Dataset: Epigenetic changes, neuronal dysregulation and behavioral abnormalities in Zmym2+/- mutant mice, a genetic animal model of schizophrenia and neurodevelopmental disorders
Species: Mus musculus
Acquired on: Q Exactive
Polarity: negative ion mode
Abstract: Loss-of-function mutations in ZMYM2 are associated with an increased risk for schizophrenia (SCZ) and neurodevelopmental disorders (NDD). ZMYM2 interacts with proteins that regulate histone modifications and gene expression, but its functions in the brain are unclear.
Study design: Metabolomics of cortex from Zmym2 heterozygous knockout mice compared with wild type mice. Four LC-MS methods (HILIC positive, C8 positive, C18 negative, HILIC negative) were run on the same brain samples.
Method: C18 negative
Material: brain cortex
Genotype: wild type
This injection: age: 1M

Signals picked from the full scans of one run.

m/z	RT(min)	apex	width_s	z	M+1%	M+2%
92.025	13.87	3.2e5	1	-	-	-
112.986	13.89	1.1e6	3	-	-	-
83.025	13.90	7.6e5	4	-	-	-
127.001	13.90	4.0e5	5	-	-	-
122.000	13.90	1.5e6	38	-	-	-
117.929	13.90	5.4e5	2	-	-	-
455.250	13.91	1.5e6	7	1	28	5
409.244	13.91	5.6e5	7	1	24	8
96.960	13.92	2.2e6	6	-	-	-
472.239	13.92	3.7e5	7	-	-	-
117.929	13.93	5.5e5	5	-	-	-
122.000	13.94	1.5e6	2	-	-	-
106.005	13.94	9.7e5	13	-	-	-
130.041	13.95	3.0e5	6	-	-	-
112.986	13.97	1.1e6	6	-	-	-
127.001	13.97	4.1e5	3	-	-	-
277.217	13.97	7.2e5	5	1	17	-
121.029	13.97	2.9e5	92	-	-	-
89.024	13.98	6.9e5	41	-	-	-
227.201	14.00	2.2e6	7	1	16	1
83.025	14.01	1.1e6	3	-	-	-
107.036	14.01	6.2e5	3	-	-	-
109.041	14.01	4.9e5	3	-	-	-
107.044	14.01	4.0e5	3	-	-	-
145.052	14.01	3.7e5	3	1	6	-
117.929	14.02	5.9e5	5	-	-	-
127.001	14.02	4.2e5	3	-	-	-
112.986	14.04	1.1e6	3	-	-	-
146.966	14.04	1.7e6	7	-	-	-
83.025	14.04	5.9e5	1	-	-	-
146.011	14.06	3.2e5	51	-	-	-
96.960	14.06	2.1e6	3	-	-	-
107.036	14.06	7.4e5	1	1	5	-
89.024	14.06	6.9e5	2	-	-	-
109.041	14.06	4.5e5	2	-	-	-
145.052	14.06	3.8e5	2	1	8	-
130.041	14.06	3.5e5	2	1	9	-
107.044	14.06	3.4e5	2	-	-	-
131.036	14.06	3.2e5	1	-	-	-
150.997	14.07	1.2e6	60	-	-	-
96.960	14.08	1.9e6	2	-	-	-
89.024	14.08	6.7e5	2	-	-	-
127.001	14.10	4.0e5	3	-	-	-
96.960	14.11	2.0e6	10	-	-	-
117.929	14.11	5.3e5	2	-	-	-
171.102	14.11	4.3e5	10	1	9	-
146.011	14.12	3.3e5	4	1	7	-
112.986	14.14	9.9e5	5	-	-	-
83.025	14.15	7.5e5	4	-	-	-
117.929	14.20	5.2e5	3	-	-	-
83.025	14.21	6.8e5	2	-	-	-
112.986	14.22	9.6e5	2	-	-	-
821.566	14.24	6.2e5	12	1	46	-
131.036	14.24	5.2e5	2	-	-	-
120.057	14.24	4.1e5	4	1	7	-
775.596	14.24	3.9e5	29	1	51	12
255.233	14.24	3.9e5	38	1	19	-
818.591	14.24	3.7e5	70	-	-	-
146.966	14.24	1.8e6	24	-	-	-
106.005	14.24	1.3e6	17	-	-	-
112.986	14.24	8.6e5	4	-	-	-
146.011	14.24	4.1e5	9	-	-	-
283.264	14.24	2.9e5	44	-	-	-
117.929	14.25	5.9e5	11	-	-	-
122.000	14.27	2.2e6	21	-	-	-
109.040	14.27	6.1e5	4	1	4	-
130.041	14.27	5.4e5	4	1	7	7
131.036	14.27	5.3e5	2	1	7	-
132.057	14.27	3.9e5	3	1	9	-
413.213	14.27	3.3e5	7	-	-	-
157.052	14.27	3.3e5	4	-	-	-
171.067	14.27	2.9e5	4	-	-	-
83.025	14.27	1.7e6	4	-	-	-
107.036	14.27	1.3e6	1	1	5	-
145.052	14.27	7.4e5	3	-	-	-
133.052	14.27	4.5e5	4	-	-	-
92.025	14.27	4.4e5	3	-	-	-
163.062	14.27	2.9e5	3	-	-	-
412.210	14.29	1.4e6	7	-	-	-
283.243	14.29	7.7e5	6	1	27	-
655.472	14.29	7.7e5	4	1	48	-
677.454	14.29	4.8e5	4	1	41	10
409.235	14.29	4.2e5	6	1	20	-
363.209	14.29	3.1e5	4	-	-	-
121.999	14.31	2.1e6	2	-	-	-
96.960	14.31	1.8e6	3	-	-	-
130.041	14.31	4.5e5	1	-	-	-
131.036	14.31	3.6e5	1	-	-	-
120.057	14.31	3.3e5	1	-	-	-
112.986	14.31	7.5e5	2	-	-	-
107.036	14.32	9.6e5	1	-	-	-
145.052	14.32	5.0e5	1	-	-	-
109.041	14.32	4.0e5	1	-	-	-
131.036	14.32	4.0e5	1	-	-	-
132.057	14.32	3.2e5	1	-	-	-
133.052	14.32	2.9e5	1	-	-	-
96.960	14.35	1.4e6	2	-	-	-
83.025	14.36	9.5e5	1	-	-	-
107.036	14.36	7.7e5	2	-	-	-
130.041	14.38	4.6e5	2	-	-	-
112.986	14.38	7.5e5	14	1	4	-
150.991	14.40	3.5e5	11	-	-	-
83.025	14.41	1.6e6	1	-	-	-
96.960	14.41	1.6e6	2	-	-	-
131.036	14.41	6.4e5	1	-	-	-
121.999	14.42	2.6e6	6	-	-	-
146.011	14.43	5.2e5	2	-	-	-
107.036	14.44	1.5e6	2	-	-	-
121.999	14.45	2.6e6	1	1	5	-
96.960	14.45	1.3e6	3	-	-	-
303.287	14.45	3.8e5	4	-	-	-
133.052	14.46	6.1e5	3	-	-	-
107.036	14.46	2.2e6	2	1	3	29
131.036	14.46	1.0e6	2	-	-	-
145.052	14.46	9.3e5	3	1	8	-
107.044	14.46	7.7e5	3	-	-	-
92.025	14.46	5.5e5	1	-	-	-
132.057	14.46	5.0e5	2	1	7	-
157.052	14.46	4.9e5	3	1	9	-
121.052	14.46	4.3e5	3	-	-	-
118.041	14.46	3.7e5	2	-	-	-
83.025	14.47	1.9e6	2	-	-	-
150.997	14.47	2.1e6	25	-	-	-
304.227	14.47	6.1e5	2	-	-	-
120.057	14.47	4.3e5	4	-	-	-
171.067	14.47	4.2e5	2	1	13	-
172.063	14.47	3.7e5	2	-	-	-
304.216	14.47	3.0e5	5	-	-	-
130.041	14.48	9.0e5	4	-	-	-
607.472	14.48	2.6e6	3	1	45	12
388.210	14.48	2.2e6	6	1	23	4
629.454	14.48	1.5e6	3	1	39	9
134.895	14.48	1.4e6	4	-	-	-
385.236	14.48	5.1e5	11	-	-	-
75.809	14.48	4.7e5	5	-	-	-
136.891	14.48	3.7e5	11	-	-	-
361.191	14.48	3.6e5	4	-	-	-
339.209	14.49	4.1e5	4	1	30	32
96.960	14.50	1.2e6	3	-	-	-
107.036	14.51	1.2e6	2	-	-	-
146.011	14.51	5.1e5	6	-	-	-
107.036	14.55	1.4e6	1	1	5	-
121.052	14.56	3.7e5	1	-	-	-
132.057	14.56	3.5e5	2	-	-	-
106.005	14.56	2.0e6	7	-	-	-
96.960	14.56	1.4e6	3	-	-	-
145.052	14.56	8.3e5	2	-	-	-
131.036	14.56	7.1e5	1	-	-	-
133.052	14.56	5.9e5	1	-	-	-
109.040	14.56	5.2e5	2	-	-	-
130.041	14.56	5.0e5	1	1	8	-
92.025	14.56	4.8e5	1	-	-	-
150.991	14.56	4.6e5	12	-	-	-
120.057	14.56	4.2e5	2	-	-	-
118.041	14.56	3.1e5	2	-	-	-
107.036	14.58	1.3e6	1	-	-	-
131.036	14.58	7.9e5	1	-	-	-
149.988	14.58	2.9e5	6	-	-	-
134.895	14.58	5.3e5	1	-	-	-
107.036	14.60	1.6e6	1	-	-	-
83.025	14.60	1.5e6	1	-	-	-
96.960	14.60	1.3e6	2	-	-	-
145.052	14.60	7.5e5	1	-	-	-
92.025	14.60	4.5e5	1	-	-	-
133.052	14.60	4.4e5	1	-	-	-
109.040	14.60	4.1e5	1	-	-	-
121.052	14.60	3.8e5	1	-	-	-
132.057	14.60	3.5e5	1	-	-	-
120.057	14.60	3.3e5	1	-	-	-
118.041	14.60	2.9e5	1	-	-	-
146.011	14.60	5.9e5	4	-	-	-
106.005	14.62	2.2e6	4	-	-	-
107.036	14.62	2.0e6	1	-	-	-
83.025	14.62	1.7e6	1	-	-	-
145.052	14.62	1.1e6	1	-	-	-
107.044	14.62	1.0e6	1	-	-	-
133.052	14.62	7.0e5	1	-	-	-
109.040	14.62	6.8e5	1	-	-	-
92.025	14.62	6.3e5	1	-	-	-
150.991	14.62	5.8e5	3	-	-	-
132.057	14.62	4.8e5	1	-	-	-
118.041	14.62	4.5e5	1	-	-	-
90.009	14.62	4.0e5	1	-	-	-
186.078	14.62	3.3e5	1	-	-	-
134.036	14.62	3.3e5	1	-	-	-
163.062	14.62	3.1e5	1	-	-	-
96.960	14.62	1.3e6	2	-	-	-
133.999	14.64	9.3e5	26	-	-	-
117.929	14.64	6.5e5	15	-	-	-
329.248	14.66	1.7e6	4	1	26	3
96.960	14.66	1.4e6	1	-	-	-
241.217	14.66	8.5e5	6	1	17	-
117.929	14.66	8.0e5	3	-	-	-
89.024	14.66	7.4e5	14	-	-	-
138.970	14.66	6.3e5	19	-	-	-
127.001	14.66	5.5e5	17	-	-	-
347.220	14.66	3.4e5	6	1	24	-
140.986	14.66	3.2e5	38	-	-	-
83.025	14.66	2.1e6	2	-	-	-
120.057	14.66	4.4e5	2	-	-	-
